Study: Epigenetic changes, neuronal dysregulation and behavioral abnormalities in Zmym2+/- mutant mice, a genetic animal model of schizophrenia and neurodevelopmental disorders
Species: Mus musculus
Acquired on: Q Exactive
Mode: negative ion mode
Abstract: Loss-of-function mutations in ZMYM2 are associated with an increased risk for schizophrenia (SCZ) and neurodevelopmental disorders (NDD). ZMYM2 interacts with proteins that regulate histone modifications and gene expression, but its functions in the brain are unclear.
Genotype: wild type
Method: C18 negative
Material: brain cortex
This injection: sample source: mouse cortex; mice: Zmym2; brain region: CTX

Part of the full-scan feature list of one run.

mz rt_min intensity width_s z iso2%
96.960 0.36 2.0e7 3 - -
96.960 0.43 2.0e7 2 1 5
96.960 0.47 1.9e7 3 - -
96.960 0.50 1.8e7 4 - -
146.966 0.52 5.0e6 11 - -
209.949 0.53 4.6e6 4 1 14
158.978 0.54 7.5e6 4 1 14
192.959 0.54 3.0e6 3 1 -
272.959 0.55 4.5e6 3 1 27
289.949 0.55 3.5e6 3 1 27
306.939 0.55 3.2e6 3 1 25
129.976 0.59 3.8e6 4 - -
239.115 0.59 3.3e6 4 1 -
145.098 0.60 3.4e6 5 - -
416.883 0.64 5.4e6 4 1 14
484.870 0.64 3.1e6 4 1 16
332.921 0.65 6.9e6 5 1 7
500.844 0.65 6.7e6 4 1 22
668.766 0.65 3.7e6 4 1 40
568.831 0.65 3.3e6 5 1 22
752.728 0.65 2.9e6 4 1 47
652.792 0.65 2.9e6 4 1 31
514.859 0.65 2.8e6 3 1 23
264.934 0.65 1.5e7 5 1 8
348.895 0.65 1.3e7 4 1 14
516.817 0.65 7.8e6 4 1 29
248.960 0.65 7.8e6 5 1 -
432.856 0.65 7.7e6 4 1 20
180.973 0.65 7.3e6 5 1 -
600.779 0.65 5.6e6 3 1 37
584.805 0.65 5.4e6 4 1 30
127.001 0.65 4.2e6 4 1 -
684.740 0.65 3.3e6 3 1 56
362.911 0.65 3.2e6 3 1 14
530.833 0.65 3.0e6 3 - -
278.950 0.65 2.9e6 3 1 8
448.830 0.66 5.6e6 3 1 30
616.753 0.66 2.9e6 3 1 45
112.986 0.66 5.3e7 5 1 -
280.908 0.66 1.5e7 4 1 15
364.869 0.66 1.1e7 3 1 21
196.947 0.66 7.4e6 4 1 7
532.791 0.66 5.2e6 3 1 35
128.959 0.67 2.5e7 4 1 8
296.882 0.67 7.3e6 3 1 18
380.843 0.67 4.0e6 3 1 27
170.043 0.67 7.4e6 2 1 -
186.017 0.67 3.1e6 2 1 9
88.040 0.68 1.5e7 1 - -
365.972 0.68 2.8e6 1 - -
198.049 0.68 2.0e7 1 1 -
214.023 0.68 1.1e7 1 1 6
229.023 0.68 4.3e6 1 - -
130.062 0.69 2.5e7 2 1 -
283.113 0.69 1.4e7 1 1 -
299.087 0.69 1.3e7 1 1 6
213.049 0.69 1.2e7 1 - -
314.087 0.69 1.2e7 1 - -
257.087 0.69 3.9e6 1 - -
88.040 0.69 5.1e7 5 1 -
225.061 0.69 2.3e7 4 1 2
298.113 0.69 1.8e7 1 1 -
179.056 0.69 9.7e6 3 1 -
313.113 0.69 8.9e6 1 - -
272.086 0.69 6.1e6 1 - -
329.087 0.69 4.6e6 1 - -
293.033 0.69 4.2e6 1 - -
134.047 0.69 4.0e6 1 - -
310.125 0.69 3.9e6 1 1 -
293.063 0.69 2.9e6 1 - -
337.053 0.69 2.7e6 1 - -
309.037 0.69 2.7e6 1 - -
145.062 0.70 1.8e8 2 1 -
104.035 0.70 2.8e7 1 1 -
127.051 0.70 1.6e7 1 1 -
118.051 0.70 1.2e7 1 - -
325.125 0.70 8.6e6 1 1 -
284.098 0.70 5.5e6 1 - -
292.058 0.70 5.4e6 1 - -
308.032 0.70 5.2e6 1 - -
277.058 0.70 5.1e6 1 - -
299.097 0.70 4.7e6 1 - -
131.046 0.70 4.3e6 1 - -
314.096 0.70 3.9e6 1 - -
315.071 0.70 3.3e6 1 - -
74.024 0.70 3.1e6 1 - -
313.128 0.70 2.7e6 2 1 -
102.056 0.70 2.9e7 1 1 -
140.012 0.70 2.2e7 2 1 -
286.978 0.70 1.2e7 1 - -
214.048 0.70 8.1e6 2 1 -
293.042 0.70 7.6e6 1 - -
78.959 0.70 5.4e6 2 - -
309.016 0.70 5.3e6 1 - -
287.008 0.70 3.7e6 1 - -
228.064 0.70 3.6e6 4 1 -
133.033 0.70 3.6e6 1 - -
445.052 0.70 3.3e6 4 1 -
302.982 0.70 2.9e6 1 - -
146.046 0.71 4.1e8 3 1 1
128.035 0.71 4.3e7 3 1 -
271.004 0.71 1.4e7 1 - -
307.073 0.71 9.8e6 3 1 -
611.143 0.71 8.9e6 5 1 -
425.080 0.71 6.0e6 3 1 9
168.043 0.71 3.0e6 4 - -
265.026 0.71 2.9e6 2 - -
636.174 0.72 5.0e6 2 1 14
511.160 0.72 4.2e6 2 1 -
124.007 0.72 5.9e8 4 1 4
125.010 0.72 1.3e7 4 - -
79.957 0.72 1.1e7 2 - -
125.006 0.72 4.7e6 4 - -
688.171 0.72 3.2e6 2 1 16
249.022 0.72 6.1e7 3 1 9
432.087 0.72 1.4e7 3 1 -
505.105 0.72 9.4e6 3 1 12
96.960 0.72 7.8e6 2 - -
630.119 0.73 9.9e6 3 1 18
755.135 0.73 3.9e6 2 1 32
374.036 0.73 3.8e6 3 1 16
132.030 0.73 3.5e8 4 1 1
499.050 0.73 1.8e7 3 1 18
147.049 0.73 1.5e7 2 - -
682.116 0.73 3.2e6 3 1 25
624.065 0.74 6.3e6 3 1 25
749.080 0.74 5.6e6 3 1 29
400.102 0.74 5.0e6 3 - -
275.088 0.75 2.0e7 3 1 -
431.090 0.76 7.5e6 2 - -
195.051 0.76 6.2e6 2 1 -
165.040 0.76 3.3e6 2 - -
267.073 0.76 7.9e7 2 1 1
392.088 0.76 2.6e7 2 1 3
96.960 0.76 2.1e7 2 - -
306.076 0.76 1.3e7 3 1 -
88.988 0.76 1.1e7 2 - -
254.015 0.76 9.9e6 2 1 -
338.073 0.76 5.2e6 1 1 -
642.116 0.76 4.9e6 2 1 15
660.168 0.76 4.3e6 2 1 -
282.084 0.76 4.1e6 2 1 -
517.102 0.76 3.8e6 2 1 -
407.098 0.76 3.7e6 2 - -
180.066 0.76 2.9e6 3 - -
376.099 0.76 2.7e6 2 - -
135.030 0.76 9.5e7 2 1 1
175.024 0.76 5.3e7 2 1 1
368.076 0.76 1.1e7 2 1 3
133.033 0.76 9.1e6 1 - -
324.057 0.76 7.4e6 1 1 -
316.034 0.76 6.8e6 1 - -
96.969 0.76 5.8e6 1 - -
142.998 0.76 3.9e6 1 - -
327.056 0.76 3.9e6 1 - -
535.153 0.76 3.2e6 2 1 -
281.015 0.76 2.7e6 2 - -
151.026 0.77 2.2e7 2 1 -
433.112 0.77 9.4e6 2 1 -
243.062 0.77 6.0e6 2 1 -
346.055 0.77 4.0e6 2 1 -
78.959 0.77 3.0e7 1 - -
346.998 0.77 3.7e6 1 - -
472.013 0.77 3.7e6 1 - -
509.051 0.77 2.7e6 2 1 -
384.037 0.78 3.3e7 2 1 3
365.050 0.78 1.6e7 2 1 -
173.009 0.78 9.7e6 5 1 -
341.039 0.78 6.2e6 2 1 -
444.975 0.78 3.2e6 1 - -
406.065 0.78 2.8e6 2 - -
89.024 0.78 5.3e7 1 - -
130.051 0.78 2.7e7 2 - -
308.098 0.78 2.3e7 3 1 -
221.984 0.78 1.6e7 2 - -
115.004 0.78 1.6e7 2 1 -
270.986 0.78 1.5e7 5 1 5
333.059 0.78 8.1e6 4 1 -
319.043 0.79 7.2e6 3 - -
417.938 0.79 7.2e6 2 - -
568.127 0.79 5.5e6 2 1 -
354.026 0.79 3.0e6 3 - -
579.990 0.79 2.9e6 2 - -
133.014 0.79 1.2e8 3 1 1
128.035 0.79 2.3e7 2 - -
285.072 0.79 2.2e7 3 1 2
401.060 0.79 1.2e7 3 1 -
406.076 0.79 5.7e6 2 1 -
122.976 0.79 5.7e6 1 - -
319.961 0.79 4.7e6 2 - -
261.026 0.79 4.7e6 3 1 -
482.013 0.79 4.2e6 2 - -
515.914 0.79 2.8e6 2 - -
174.040 0.80 5.9e8 3 1 1
96.969 0.80 4.4e8 3 1 -
259.022 0.80 2.7e8 3 - -
78.959 0.80 1.8e8 2 - -
194.946 0.80 1.4e8 2 - -
89.024 0.80 1.3e8 3 1 -
191.019 0.80 7.4e7 3 1 2
